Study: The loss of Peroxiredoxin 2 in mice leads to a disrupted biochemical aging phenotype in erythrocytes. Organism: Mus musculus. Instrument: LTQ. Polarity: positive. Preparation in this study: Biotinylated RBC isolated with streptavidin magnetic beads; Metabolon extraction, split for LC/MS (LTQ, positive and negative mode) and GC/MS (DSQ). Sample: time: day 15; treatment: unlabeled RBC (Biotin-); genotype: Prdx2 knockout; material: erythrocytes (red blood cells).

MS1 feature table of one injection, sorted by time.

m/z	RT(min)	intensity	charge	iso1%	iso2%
122.2	2.83	9.0e3	-	-	-
250.0	2.83	7.8e3	-	-	-
335.1	2.83	7.4e3	-	-	-
278.2	2.85	1.4e4	-	-	-
393.2	2.85	1.0e4	-	-	-
371.1	2.85	9.5e3	-	-	-
237.2	2.85	9.1e3	-	-	-
178.1	2.86	2.3e4	-	-	-
407.3	2.86	2.0e4	-	-	-
241.1	2.86	1.1e4	-	-	-
253.1	2.86	9.3e3	-	-	-
401.5	2.86	1.9e4	-	-	-
385.2	2.86	1.4e4	1	31	-
417.3	2.87	3.3e4	-	-	-
416.1	2.87	2.4e4	-	-	-
134.2	2.87	1.4e4	-	-	-
162.1	2.88	1.7e4	-	-	-
233.3	2.89	1.8e4	-	-	-
805.3	2.89	9.0e3	1	74	-
194.1	2.90	3.1e4	-	-	-
214.1	2.90	1.4e4	-	-	-
810.8	2.90	1.2e4	1	33	-
274.1	2.90	1.1e4	-	-	-
329.2	2.90	1.1e4	-	-	-
243.1	2.92	8.7e3	-	-	-
364.8	2.93	4.9e4	1	16	-
347.1	2.93	2.1e4	-	-	-
348.1	2.93	1.9e4	1	20	-
386.8	2.93	9.0e3	-	-	-
415.3	2.94	1.3e4	-	-	-
377.1	2.94	9.9e3	-	-	-
353.2	2.94	7.8e3	-	-	-
487.8	2.95	3.7e4	-	-	-
374.8	2.95	2.1e4	1	37	-
426.0	2.95	2.0e4	1	45	-
486.0	2.95	1.8e4	-	-	-
277.1	2.95	1.2e4	-	-	-
361.3	2.95	1.0e4	-	-	-
380.0	2.95	9.0e3	-	-	-
420.1	2.95	8.9e3	-	-	-
343.8	2.95	8.5e3	-	-	-
372.1	2.95	7.7e3	-	-	-
637.6	2.95	6.6e4	1	58	-
639.8	2.95	5.7e4	1	42	11
266.0	2.95	2.1e4	-	-	-
356.0	2.95	1.2e4	-	-	-
403.0	2.95	1.2e4	-	-	-
267.1	2.95	9.4e3	-	-	-
275.3	2.95	9.3e3	-	-	-
349.9	2.95	8.8e3	-	-	-
392.0	2.95	8.5e3	-	-	-
423.8	2.95	7.4e3	-	-	-
260.2	2.96	7.1e4	1	21	-
268.1	2.96	2.6e4	-	-	-
377.7	2.96	1.6e4	-	-	-
116.2	2.96	1.6e4	-	-	-
318.2	2.96	1.5e4	1	31	-
587.8	2.96	1.1e4	-	-	-
503.2	2.96	8.5e3	-	-	-
429.6	2.96	7.8e3	-	-	-
391.0	2.97	1.9e4	-	-	-
303.9	2.97	1.5e4	-	-	-
376.7	2.97	1.4e4	-	-	-
340.0	2.97	7.5e3	-	-	-
214.1	2.98	4.4e4	-	-	-
215.1	2.98	2.0e4	-	-	-
216.1	2.98	2.5e4	-	-	-
142.1	2.99	4.5e4	-	-	-
213.1	2.99	1.7e4	-	-	-
154.2	2.99	9.5e3	-	-	-
160.2	3.00	1.9e4	-	-	-
451.3	3.00	1.1e4	-	-	-
329.1	3.00	1.0e4	-	-	-
441.1	3.00	9.2e3	1	34	-
206.1	3.01	2.4e4	-	-	-
144.2	3.01	1.0e4	-	-	-
258.1	3.01	1.0e4	-	-	-
143.2	3.01	2.2e4	-	-	-
280.1	3.01	2.2e4	-	-	-
460.2	3.01	1.3e4	1	25	-
221.1	3.01	1.2e4	-	-	-
281.1	3.01	9.8e3	-	-	-
531.0	3.02	1.0e4	-	-	-
309.2	3.02	7.4e3	-	-	-
417.3	3.03	3.7e4	-	-	-
138.2	3.03	1.5e4	-	-	-
411.7	3.03	3.8e4	-	-	-
288.1	3.04	8.3e3	-	-	-
360.1	3.04	8.2e3	-	-	-
121.1	3.05	2.4e4	-	-	-
113.2	3.06	8.9e3	-	-	-
409.7	3.07	1.2e4	-	-	-
282.1	3.08	7.5e3	-	-	-
182.1	3.09	6.4e4	-	-	-
329.8	3.09	2.8e4	-	-	-
184.1	3.09	2.2e4	-	-	-
410.5	3.09	2.1e4	-	-	-
209.1	3.10	2.2e4	-	-	-
416.1	3.10	1.5e4	-	-	-
321.1	3.10	1.1e4	-	-	-
400.6	3.10	7.5e3	-	-	-
207.0	3.11	4.1e4	-	-	-
412.8	3.11	1.1e4	-	-	-
810.9	3.11	1.1e4	-	-	-
476.2	3.11	6.9e4	1	23	5
220.1	3.11	1.6e4	-	-	-
345.2	3.11	7.4e3	-	-	-
228.1	3.12	1.2e4	-	-	-
176.1	3.13	2.5e4	-	-	-
155.1	3.13	2.0e4	-	-	-
191.1	3.13	1.6e4	-	-	-
495.3	3.13	1.2e4	-	-	-
140.2	3.13	1.1e4	-	-	-
117.2	3.13	9.2e3	-	-	-
473.3	3.13	7.9e3	-	-	-
210.0	3.14	3.5e4	-	-	-
411.2	3.14	3.6e4	-	-	-
504.3	3.14	1.2e4	1	27	-
243.1	3.14	1.2e4	-	-	-
410.2	3.15	2.0e4	-	-	-
426.1	3.15	1.1e4	-	-	-
128.2	3.16	1.1e4	-	-	-
101.2	3.16	1.1e4	-	-	-
632.9	3.16	2.5e4	1	28	-
462.1	3.16	1.3e4	-	-	-
420.2	3.16	7.7e3	-	-	-
448.2	3.17	6.8e4	-	-	-
627.1	3.17	2.3e4	-	-	-
316.2	3.17	1.3e4	-	-	-
346.1	3.17	1.2e4	-	-	-
290.0	3.17	1.0e4	-	-	-
281.1	3.17	1.0e4	-	-	-
429.7	3.17	8.1e3	1	41	-
255.1	3.18	6.5e4	-	-	-
470.5	3.18	6.1e4	-	-	-
348.1	3.18	6.0e4	1	26	15
325.2	3.18	4.0e4	-	-	-
301.1	3.18	3.6e4	-	-	-
327.1	3.18	2.7e4	-	-	-
351.2	3.18	2.1e4	-	-	-
471.8	3.18	2.1e4	1	24	-
319.1	3.18	1.7e4	-	-	-
304.3	3.18	1.5e4	-	-	-
447.5	3.18	1.5e4	-	-	-
257.1	3.18	1.4e4	-	-	-
317.1	3.18	1.3e4	-	-	-
333.0	3.18	1.0e4	-	-	-
352.1	3.18	9.5e3	-	-	-
321.2	3.18	8.7e3	-	-	-
276.9	3.18	3.0e4	-	-	-
248.1	3.18	2.0e4	-	-	-
318.1	3.18	1.3e4	-	-	-
332.1	3.18	8.0e3	-	-	-
347.3	3.18	7.9e3	-	-	-
312.5	3.19	9.3e3	-	-	-
344.9	3.19	8.8e3	-	-	-
139.1	3.20	2.3e4	-	-	-
262.1	3.20	1.6e4	-	-	-
275.3	3.21	1.5e4	-	-	-
344.0	3.21	1.2e4	-	-	-
328.2	3.21	7.6e3	-	-	-
320.1	3.21	1.3e4	-	-	-
407.9	3.21	7.6e3	-	-	-
811.1	3.22	9.6e3	-	-	-
520.2	3.23	5.7e4	1	30	5
172.2	3.23	4.4e4	-	-	-
407.1	3.23	1.0e4	-	-	-
270.1	3.23	1.0e4	-	-	-
460.2	3.23	7.4e3	-	-	-
411.1	3.23	3.3e4	-	-	-
226.1	3.23	1.9e4	-	-	-
326.3	3.23	7.7e3	-	-	-
394.4	3.24	5.7e4	-	-	-
539.3	3.24	1.0e4	1	55	-
441.3	3.25	2.8e4	-	-	-
462.0	3.25	1.5e4	1	36	-
361.1	3.26	4.1e4	1	28	-
295.2	3.26	1.5e4	-	-	-
349.1	3.26	9.4e3	-	-	-
378.1	3.26	7.8e3	-	-	-
407.4	3.26	7.5e3	-	-	-
222.1	3.27	1.4e4	-	-	-
517.1	3.27	1.2e4	1	32	-
296.0	3.27	1.1e4	-	-	-
411.8	3.29	4.0e4	-	-	-
194.1	3.29	2.8e4	-	-	-
121.2	3.29	1.6e4	-	-	-
191.1	3.30	1.9e4	-	-	-
336.6	3.30	8.4e3	-	-	-
408.5	3.31	9.7e3	-	-	-
104.2	3.32	1.7e4	-	-	-
124.1	3.33	6.9e4	-	-	-
409.2	3.33	1.4e4	-	-	-
407.3	3.33	8.1e3	-	-	-
564.3	3.34	5.0e4	1	36	8
129.2	3.34	3.7e4	-	-	-
578.3	3.34	5.3e4	1	24	-
583.4	3.34	1.1e4	-	-	-
504.3	3.34	8.6e3	-	-	-
213.1	3.36	2.2e4	-	-	-
